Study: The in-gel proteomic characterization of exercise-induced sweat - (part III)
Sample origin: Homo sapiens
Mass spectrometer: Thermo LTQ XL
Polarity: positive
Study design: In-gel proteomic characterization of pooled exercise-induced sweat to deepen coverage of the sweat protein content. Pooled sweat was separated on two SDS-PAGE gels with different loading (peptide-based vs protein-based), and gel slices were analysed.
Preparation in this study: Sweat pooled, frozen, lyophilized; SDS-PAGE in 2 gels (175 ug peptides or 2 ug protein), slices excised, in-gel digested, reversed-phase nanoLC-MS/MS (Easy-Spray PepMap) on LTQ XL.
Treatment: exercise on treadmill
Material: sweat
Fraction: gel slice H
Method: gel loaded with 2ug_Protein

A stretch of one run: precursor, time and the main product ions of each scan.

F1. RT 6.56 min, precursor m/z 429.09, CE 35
319.05 / 5.2;
341.08 / 100.0;
358.50 / 11.4;
410.89 / 5.0

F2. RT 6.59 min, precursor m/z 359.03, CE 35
268.01 / 9.7;
269.07 / 20.9;
269.99 / 31.0;
270.98 / 8.2;
286.93 / 4.1;
288.04 / 5.2;
327.05 / 13.5;
340.99 / 100.0;
342.06 / 4.2;
343.06 / 5.8;
359.03 / 5.3

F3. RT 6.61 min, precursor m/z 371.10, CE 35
282.07 / 3.3;
283.06 / 3.7;
352.88 / 13.2;
355.04 / 100.0

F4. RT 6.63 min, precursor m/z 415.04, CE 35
327.02 / 100.0;
344.84 / 10.6;
396.89 / 5.9;
399.07 / 5.2

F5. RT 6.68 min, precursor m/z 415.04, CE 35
327.00 / 100.0;
344.81 / 9.4;
399.16 / 3.0

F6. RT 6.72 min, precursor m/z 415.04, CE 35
326.99 / 100.0;
344.75 / 13.9;
399.12 / 5.7

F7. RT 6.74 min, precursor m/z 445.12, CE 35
341.12 / 20.0;
426.86 / 3.2;
429.07 / 100.0

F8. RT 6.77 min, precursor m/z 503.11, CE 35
221.22 / 7.5;
265.13 / 4.1;
281.07 / 100.0;
298.72 / 6.9;
341.15 / 9.8;
415.09 / 27.1

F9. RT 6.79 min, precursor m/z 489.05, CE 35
401.13 / 100.0;
471.12 / 3.5

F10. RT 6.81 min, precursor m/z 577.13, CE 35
221.15 / 52.1;
249.28 / 4.8;
251.14 / 9.8;
265.14 / 4.5;
266.93 / 13.6;
280.66 / 5.3;
281.30 / 30.9;
285.04 / 4.7;
327.20 / 4.5;
355.19 / 100.0;
415.07 / 46.7;
441.21 / 6.9;
489.11 / 38.6;
533.31 / 9.7

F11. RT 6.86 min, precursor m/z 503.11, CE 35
221.02 / 5.5;
265.10 / 4.6;
281.04 / 100.0;
298.76 / 6.4;
341.04 / 14.2;
415.13 / 26.8

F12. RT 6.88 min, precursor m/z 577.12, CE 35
221.16 / 68.8;
237.85 / 10.3;
265.00 / 10.4;
267.10 / 9.1;
281.04 / 100.0;
298.77 / 6.4;
355.07 / 66.8;
415.09 / 54.4;
489.16 / 23.9;
533.06 / 7.0;
541.15 / 6.4;
547.26 / 9.7;
558.33 / 15.2;
559.28 / 10.4

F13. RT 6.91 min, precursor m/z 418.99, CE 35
328.14 / 4.8;
328.99 / 15.9;
329.98 / 23.2;
330.99 / 12.7;
401.02 / 100.0;
402.39 / 8.9;
403.16 / 27.8

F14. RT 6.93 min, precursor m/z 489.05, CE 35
401.09 / 100.0;
417.60 / 3.1;
418.85 / 3.1

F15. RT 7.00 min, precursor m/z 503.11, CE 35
221.18 / 5.8;
265.14 / 5.1;
281.14 / 100.0;
298.47 / 6.8;
341.12 / 8.9;
415.07 / 28.4

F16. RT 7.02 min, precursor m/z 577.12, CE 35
205.43 / 4.4;
221.17 / 78.2;
249.07 / 6.4;
265.02 / 8.4;
267.13 / 15.4;
281.12 / 48.1;
298.57 / 6.8;
327.01 / 6.9;
341.28 / 4.7;
355.24 / 100.0;
401.16 / 8.7;
414.95 / 50.2;
489.10 / 65.4;
558.15 / 5.5

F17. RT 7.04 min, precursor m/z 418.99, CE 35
327.12 / 3.8;
328.24 / 4.4;
329.06 / 10.5;
330.00 / 20.3;
331.16 / 8.5;
400.97 / 100.0;
403.11 / 29.8

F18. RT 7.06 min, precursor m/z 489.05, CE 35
401.07 / 100.0

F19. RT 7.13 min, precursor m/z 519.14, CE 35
221.12 / 4.7;
265.11 / 5.2;
281.14 / 100.0;
298.77 / 8.0;
341.40 / 4.5;
483.34 / 9.9;
500.86 / 8.3;
501.62 / 5.2;
502.99 / 63.0;
518.75 / 3.1

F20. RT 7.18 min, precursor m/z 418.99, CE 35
329.08 / 12.1;
330.10 / 29.7;
330.92 / 13.6;
347.89 / 5.8;
401.07 / 100.0;
402.41 / 8.6;
403.16 / 30.4

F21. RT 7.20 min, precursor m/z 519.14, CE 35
221.16 / 4.2;
281.17 / 100.0;
298.44 / 6.1;
341.03 / 3.3;
415.23 / 14.1;
421.39 / 5.3;
434.81 / 3.1;
474.29 / 3.8;
483.13 / 7.4;
500.41 / 6.2;
501.16 / 10.9;
502.98 / 46.9;
503.90 / 3.5

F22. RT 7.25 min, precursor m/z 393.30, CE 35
134.06 / 17.7;
149.13 / 7.6;
210.21 / 7.3;
281.05 / 38.3;
308.01 / 15.6;
308.93 / 8.7;
313.23 / 9.1;
322.18 / 18.5;
332.85 / 7.7;
349.02 / 12.2;
357.17 / 16.6;
366.83 / 7.8;
375.07 / 100.0;
375.96 / 51.8

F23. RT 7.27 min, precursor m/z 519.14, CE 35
281.13 / 100.0;
296.75 / 8.8;
298.36 / 14.1;
299.12 / 19.6;
335.04 / 7.4;
357.03 / 5.1;
423.31 / 4.9;
475.10 / 6.9;
480.88 / 5.9;
482.93 / 5.4;
487.27 / 5.5;
501.11 / 25.8;
502.48 / 12.4;
503.09 / 65.5

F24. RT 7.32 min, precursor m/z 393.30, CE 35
133.92 / 10.9;
217.53 / 13.2;
250.89 / 9.5;
280.99 / 31.2;
302.72 / 9.2;
306.19 / 15.4;
307.60 / 11.1;
322.34 / 16.9;
334.91 / 9.4;
349.12 / 19.4;
357.01 / 22.6;
373.34 / 7.9;
374.92 / 100.0;
375.67 / 9.9

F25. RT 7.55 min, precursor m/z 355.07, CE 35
267.06 / 100.0;
284.99 / 16.2;
339.20 / 3.7

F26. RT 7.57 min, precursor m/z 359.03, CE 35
268.13 / 9.6;
269.07 / 18.2;
270.03 / 30.9;
271.11 / 9.3;
287.07 / 4.6;
288.05 / 5.5;
326.91 / 10.2;
341.10 / 100.0;
342.15 / 4.4;
343.10 / 5.6

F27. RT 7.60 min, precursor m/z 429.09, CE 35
319.00 / 6.2;
341.05 / 100.0;
358.79 / 7.2

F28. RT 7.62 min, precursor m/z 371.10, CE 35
355.15 / 100.0

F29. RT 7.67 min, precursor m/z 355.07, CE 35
267.02 / 100.0;
284.96 / 17.2;
339.04 / 4.8

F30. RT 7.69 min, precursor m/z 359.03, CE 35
267.29 / 4.7;
268.21 / 12.1;
269.06 / 18.9;
269.98 / 39.1;
271.06 / 15.6;
287.05 / 4.8;
288.11 / 5.4;
289.06 / 3.2;
327.04 / 10.8;
341.03 / 100.0;
343.04 / 3.3

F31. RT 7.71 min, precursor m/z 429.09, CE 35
319.04 / 5.3;
341.09 / 100.0;
358.59 / 12.2

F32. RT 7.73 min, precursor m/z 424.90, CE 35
158.91 / 100.0;
330.47 / 8.1;
331.12 / 10.4;
405.98 / 5.5;
407.03 / 15.0;
407.71 / 3.8

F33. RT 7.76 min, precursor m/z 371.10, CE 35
128.96 / 3.3;
355.17 / 100.0

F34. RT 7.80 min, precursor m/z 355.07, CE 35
267.04 / 100.0;
285.11 / 13.7;
339.15 / 4.4

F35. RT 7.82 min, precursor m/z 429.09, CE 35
318.92 / 6.2;
341.10 / 100.0;
358.69 / 10.6

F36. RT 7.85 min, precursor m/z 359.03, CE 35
268.02 / 8.4;
269.08 / 25.4;
270.06 / 32.7;
271.10 / 8.8;
287.01 / 4.0;
288.01 / 3.5;
327.06 / 11.2;
341.00 / 100.0;
341.94 / 3.3;
342.93 / 5.7;
358.79 / 4.6

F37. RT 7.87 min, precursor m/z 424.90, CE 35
158.93 / 100.0;
311.05 / 4.1;
331.11 / 6.3;
406.51 / 8.2

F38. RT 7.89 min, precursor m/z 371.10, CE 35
281.98 / 4.0;
283.10 / 3.2;
355.08 / 100.0

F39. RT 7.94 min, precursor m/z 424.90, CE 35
158.89 / 100.0;
309.81 / 3.1;
330.82 / 7.7;
405.83 / 3.2;
406.95 / 15.1

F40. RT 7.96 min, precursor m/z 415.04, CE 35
327.02 / 100.0;
344.84 / 11.5;
399.17 / 4.3

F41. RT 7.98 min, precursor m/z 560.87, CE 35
158.94 / 58.5;
424.18 / 16.4;
425.03 / 100.0;
445.16 / 25.7;
446.43 / 42.1;
447.34 / 51.6;
465.03 / 20.3;
466.86 / 63.9;
497.12 / 20.2;
524.43 / 15.8;
528.81 / 24.7;
531.32 / 29.2;
541.99 / 48.6;
542.98 / 84.3

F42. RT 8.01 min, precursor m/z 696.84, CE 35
405.18 / 3.2;
560.36 / 10.2;
561.00 / 100.0

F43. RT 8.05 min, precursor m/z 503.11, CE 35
221.10 / 6.4;
281.04 / 100.0;
298.72 / 7.9;
341.15 / 12.2;
415.13 / 24.4

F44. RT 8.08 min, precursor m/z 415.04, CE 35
327.02 / 100.0;
344.82 / 11.2;
399.11 / 5.5

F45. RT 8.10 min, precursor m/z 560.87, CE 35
158.99 / 55.4;
289.31 / 18.1;
424.18 / 14.1;
424.92 / 100.0;
429.35 / 43.0;
446.04 / 20.4;
446.89 / 33.1;
463.33 / 16.2;
466.08 / 19.6;
466.97 / 97.2;
524.04 / 28.5;
537.76 / 20.5;
542.04 / 23.1;
543.11 / 90.5

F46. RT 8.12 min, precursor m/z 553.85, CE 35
378.07 / 7.8;
419.32 / 18.9;
423.01 / 6.2;
424.95 / 100.0;
440.24 / 12.8;
441.08 / 28.1;
442.02 / 26.0;
458.92 / 6.6;
477.36 / 6.0;
511.18 / 11.8;
513.11 / 8.5;
537.99 / 38.5;
539.02 / 34.6;
546.87 / 10.0

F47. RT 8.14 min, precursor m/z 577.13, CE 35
221.08 / 88.4;
265.12 / 15.6;
267.14 / 13.4;
281.27 / 24.8;
327.12 / 13.7;
355.18 / 100.0;
400.95 / 20.2;
415.13 / 72.0;
462.62 / 20.7;
463.28 / 17.2;
482.75 / 14.0;
483.71 / 16.4;
489.18 / 39.2;
558.77 / 35.0

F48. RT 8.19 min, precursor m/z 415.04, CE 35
327.02 / 100.0;
344.28 / 3.4;
344.91 / 10.6;
399.13 / 5.4

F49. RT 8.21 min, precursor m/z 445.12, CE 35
341.10 / 15.9;
429.03 / 100.0

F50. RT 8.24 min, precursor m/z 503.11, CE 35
221.12 / 6.0;
265.02 / 5.1;
281.11 / 100.0;
298.94 / 4.9;
341.01 / 14.5;
415.07 / 29.2

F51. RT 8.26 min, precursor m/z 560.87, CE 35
159.00 / 45.9;
372.19 / 17.1;
422.21 / 26.0;
424.04 / 25.0;
425.09 / 100.0;
428.14 / 28.3;
440.08 / 18.1;
445.90 / 26.2;
447.08 / 14.7;
466.97 / 27.2;
527.29 / 24.3;
542.19 / 54.5;
543.16 / 78.2;
560.71 / 17.9

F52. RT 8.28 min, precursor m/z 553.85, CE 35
331.25 / 5.0;
419.95 / 9.8;
423.01 / 5.6;
424.87 / 100.0;
440.87 / 20.8;
441.55 / 29.2;
442.17 / 6.5;
456.17 / 5.1;
460.85 / 7.6;
462.01 / 9.4;
496.24 / 6.3;
537.30 / 30.8;
538.02 / 24.9;
538.89 / 15.0

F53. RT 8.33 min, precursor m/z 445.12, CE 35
341.02 / 24.8;
429.06 / 100.0

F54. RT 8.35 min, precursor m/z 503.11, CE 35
221.17 / 5.2;
281.12 / 100.0;
298.75 / 4.7;
341.20 / 9.4;
388.82 / 3.2;
415.14 / 23.2

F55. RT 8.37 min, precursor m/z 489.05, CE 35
401.03 / 100.0;
418.52 / 3.4;
470.97 / 4.0

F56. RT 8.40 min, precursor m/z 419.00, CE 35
305.07 / 7.6;
324.95 / 29.9;
328.07 / 7.8;
329.09 / 16.7;
330.04 / 28.3;
331.07 / 6.6;
342.70 / 6.1;
347.91 / 3.4;
401.01 / 100.0;
402.20 / 4.8;
403.08 / 23.8

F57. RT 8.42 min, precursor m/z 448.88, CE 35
159.04 / 10.1;
281.02 / 19.2;
312.02 / 7.0;
334.15 / 12.0;
335.00 / 16.6;
343.12 / 9.2;
344.15 / 5.8;
352.62 / 8.3;
354.27 / 4.3;
355.19 / 6.7;
430.14 / 14.9;
431.18 / 22.0;
432.07 / 100.0;
432.99 / 13.5

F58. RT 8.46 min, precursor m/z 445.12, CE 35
341.07 / 19.2;
427.01 / 3.7;
429.09 / 100.0

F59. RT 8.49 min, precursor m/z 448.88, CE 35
159.03 / 7.3;
280.92 / 19.6;
332.73 / 8.5;
335.03 / 19.9;
344.43 / 5.2;
350.85 / 7.0;
355.08 / 19.7;
372.75 / 5.3;
412.39 / 5.3;
430.13 / 6.6;
430.91 / 35.8;
432.05 / 100.0;
433.07 / 16.8;
449.17 / 5.4

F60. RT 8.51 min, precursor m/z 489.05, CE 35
401.08 / 100.0

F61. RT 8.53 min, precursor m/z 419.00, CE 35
324.97 / 31.2;
328.29 / 7.1;
329.19 / 17.3;
330.03 / 36.7;
331.12 / 9.8;
347.81 / 3.4;
401.13 / 100.0;
402.22 / 5.4;
403.16 / 20.2

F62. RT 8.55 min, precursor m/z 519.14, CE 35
281.18 / 100.0;
297.36 / 7.7;
382.88 / 7.5;
404.96 / 11.6;
413.85 / 3.2;
425.17 / 9.6;
458.00 / 6.6;
500.08 / 5.3;
500.97 / 11.9;
502.92 / 49.5;
503.54 / 3.4;
519.04 / 7.1

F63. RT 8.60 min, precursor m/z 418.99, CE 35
305.07 / 11.1;
324.41 / 3.3;
325.06 / 33.7;
328.03 / 8.9;
329.00 / 21.0;
330.06 / 35.8;
331.13 / 12.5;
342.88 / 6.0;
347.76 / 5.5;
401.03 / 100.0;
401.96 / 8.5;
403.11 / 33.3

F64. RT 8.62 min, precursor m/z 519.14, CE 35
207.05 / 3.8;
247.22 / 4.2;
281.17 / 100.0;
311.01 / 4.1;
404.16 / 6.1;
405.04 / 8.3;
415.34 / 13.2;
419.32 / 5.0;
423.01 / 7.2;
425.08 / 16.9;
476.09 / 5.0;
500.41 / 7.5;
501.62 / 30.4;
503.05 / 81.7

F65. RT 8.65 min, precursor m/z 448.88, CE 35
158.94 / 12.8;
280.79 / 17.7;
335.17 / 20.0;
352.65 / 8.7;
353.81 / 6.0;
354.83 / 27.2;
372.53 / 7.2;
374.08 / 7.0;
384.84 / 7.8;
419.83 / 7.3;
430.08 / 34.9;
431.17 / 49.2;
432.13 / 100.0;
433.20 / 24.6

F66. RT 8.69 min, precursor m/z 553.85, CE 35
247.26 / 4.7;
361.31 / 4.7;
420.11 / 8.2;
424.89 / 100.0;
437.97 / 4.7;
440.28 / 11.6;
441.08 / 14.9;
442.07 / 24.1;
461.12 / 17.0;
462.05 / 15.5;
478.71 / 9.2;
511.99 / 6.4;
537.93 / 12.9;
539.05 / 17.8

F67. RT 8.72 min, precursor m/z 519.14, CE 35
221.18 / 3.3;
281.13 / 100.0;
298.37 / 4.8;
331.98 / 3.8;
405.02 / 6.7;
425.07 / 7.5;
431.21 / 5.5;
475.27 / 3.1;
496.81 / 4.0;
500.55 / 8.5;
501.62 / 8.9;
502.37 / 4.3;
503.08 / 55.3;
519.19 / 4.8

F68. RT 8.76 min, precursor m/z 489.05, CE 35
401.06 / 100.0

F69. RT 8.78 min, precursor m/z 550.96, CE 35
305.89 / 30.6;
307.62 / 23.0;
404.56 / 28.4;
436.35 / 41.0;
437.08 / 46.4;
457.19 / 47.5;
461.32 / 70.0;
462.20 / 100.0;
463.06 / 86.2;
515.12 / 25.6;
520.32 / 30.8;
532.35 / 47.9;
533.44 / 58.8;
550.83 / 27.0

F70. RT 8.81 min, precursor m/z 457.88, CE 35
158.90 / 100.0;
279.01 / 5.9;
321.50 / 32.7;
322.14 / 16.3;
343.36 / 14.7;
344.09 / 13.8;
359.57 / 5.7;
363.52 / 10.3;
383.96 / 7.7;
396.22 / 6.0;
415.00 / 7.5;
417.13 / 6.1;
440.11 / 30.2;
441.04 / 40.1

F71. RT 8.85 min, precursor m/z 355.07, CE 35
267.06 / 100.0;
284.90 / 16.1;
339.08 / 5.0

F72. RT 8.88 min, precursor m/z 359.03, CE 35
268.03 / 7.3;
269.11 / 21.6;
270.05 / 26.4;
271.04 / 8.2;
288.00 / 5.2;
326.96 / 9.2;
341.06 / 100.0;
342.18 / 3.5;
359.16 / 3.9

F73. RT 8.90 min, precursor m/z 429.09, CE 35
319.01 / 5.5;
341.05 / 100.0;
358.57 / 13.0

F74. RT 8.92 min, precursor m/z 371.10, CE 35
128.97 / 3.2;
282.07 / 4.4;
355.14 / 100.0

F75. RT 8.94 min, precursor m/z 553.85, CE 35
296.20 / 12.3;
375.24 / 8.7;
419.06 / 8.8;
419.99 / 9.9;
424.90 / 100.0;
440.22 / 8.4;
441.39 / 71.2;
459.31 / 7.8;
461.21 / 15.6;
462.10 / 16.5;
477.10 / 9.2;
519.40 / 7.4;
538.31 / 29.4;
539.02 / 8.4

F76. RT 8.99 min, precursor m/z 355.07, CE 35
267.04 / 100.0;
284.85 / 17.4;
339.13 / 4.3

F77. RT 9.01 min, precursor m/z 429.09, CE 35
318.86 / 4.6;
341.03 / 100.0;
357.96 / 4.9;
358.70 / 9.0

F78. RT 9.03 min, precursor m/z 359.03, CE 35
267.11 / 3.3;
268.05 / 7.6;
269.08 / 26.5;
270.11 / 29.9;
271.16 / 15.3;
287.12 / 5.5;
288.01 / 5.1;
289.09 / 3.4;
327.05 / 13.1;
341.08 / 100.0;
342.08 / 5.1;
342.92 / 3.3;
358.97 / 4.2

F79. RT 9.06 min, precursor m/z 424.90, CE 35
159.00 / 100.0;
311.02 / 3.8;
330.94 / 8.2;
407.23 / 6.1

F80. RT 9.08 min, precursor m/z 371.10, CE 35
282.07 / 3.9;
355.17 / 100.0

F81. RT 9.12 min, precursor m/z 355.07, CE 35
267.03 / 100.0;
284.91 / 16.1;
339.04 / 4.6

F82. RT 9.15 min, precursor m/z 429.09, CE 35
318.93 / 4.4;
341.06 / 100.0;
358.54 / 9.6

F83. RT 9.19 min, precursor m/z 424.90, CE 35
158.98 / 100.0;
311.15 / 6.1;
330.96 / 7.1;
406.27 / 5.4;
406.92 / 7.1

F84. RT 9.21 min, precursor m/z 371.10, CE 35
355.15 / 100.0

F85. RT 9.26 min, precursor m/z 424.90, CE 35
158.87 / 100.0;
330.95 / 6.0;
406.91 / 6.4

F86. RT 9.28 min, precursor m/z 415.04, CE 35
327.01 / 100.0;
344.77 / 12.6;
399.03 / 5.2

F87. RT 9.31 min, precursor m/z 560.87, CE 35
159.10 / 35.3;
252.20 / 17.5;
424.98 / 100.0;
431.49 / 14.8;
439.31 / 12.6;
446.46 / 36.7;
447.25 / 37.1;
467.04 / 34.0;
482.95 / 14.7;
490.14 / 16.3;
514.60 / 18.2;
542.01 / 76.5;
543.02 / 86.5;
544.11 / 41.4

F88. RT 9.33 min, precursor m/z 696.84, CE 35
560.89 / 100.0;
582.15 / 5.2;
583.12 / 5.6;
602.89 / 3.3;
609.11 / 3.8

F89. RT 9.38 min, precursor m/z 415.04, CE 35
327.01 / 100.0;
344.95 / 11.1;
399.06 / 4.1

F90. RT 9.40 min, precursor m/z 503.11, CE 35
221.15 / 6.9;
265.21 / 3.8;
281.03 / 100.0;
298.48 / 6.7;
341.06 / 12.3;
415.05 / 30.7

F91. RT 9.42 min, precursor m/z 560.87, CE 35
159.06 / 74.7;
279.13 / 16.3;
295.28 / 16.2;
403.35 / 16.0;
424.16 / 53.5;
424.98 / 75.4;
446.28 / 48.0;
447.15 / 43.7;
462.21 / 16.0;
466.10 / 45.7;
467.03 / 100.0;
542.03 / 20.6;
542.82 / 70.2;
543.86 / 37.9
